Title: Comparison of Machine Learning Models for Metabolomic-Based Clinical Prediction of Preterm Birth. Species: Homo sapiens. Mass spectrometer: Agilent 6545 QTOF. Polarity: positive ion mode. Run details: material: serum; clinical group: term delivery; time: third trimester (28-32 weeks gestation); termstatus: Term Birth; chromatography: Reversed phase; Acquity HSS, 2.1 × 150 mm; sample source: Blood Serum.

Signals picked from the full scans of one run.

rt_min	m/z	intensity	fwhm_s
1.73	152.068	3.8e3	11
1.73	245.099	3.4e3	8
1.74	167.031	3.0e3	6
1.74	185.078	3.0e3	6
1.74	240.083	9.0e2	10
1.74	244.080	7.7e2	8
1.75	175.059	4.1e3	5
1.75	170.078	1.3e3	8
1.75	97.969	1.2e3	84
1.75	165.063	1.0e3	6
1.75	166.047	8.2e2	7
1.75	183.062	9.8e2	15
1.76	179.079	7.5e2	9
1.76	226.143	7.4e2	10
1.76	237.034	2.9e3	4
1.76	162.036	2.1e3	6
1.76	210.989	1.1e3	7
1.76	290.092	1.1e3	4
1.76	323.064	8.8e2	6
1.77	155.068	1.2e3	7
1.77	403.123	7.0e2	4
1.77	275.047	3.7e3	5
1.77	395.058	3.6e3	4
1.77	87.028	1.3e3	5
1.77	281.053	1.1e3	6
1.77	69.515	8.5e2	6
1.77	343.034	7.5e2	4
1.77	127.036	7.3e2	8
1.77	173.047	7.0e2	5
1.78	133.051	4.4e3	5
1.78	219.053	2.5e3	5
1.78	72.937	2.3e3	76
1.78	107.541	1.5e3	5
1.78	109.023	1.4e3	7
1.78	277.094	1.3e3	4
1.78	181.989	1.2e3	7
1.78	339.095	1.1e3	5
1.78	130.047	9.5e2	5
1.78	373.077	8.3e2	5
1.78	190.012	6.9e2	6
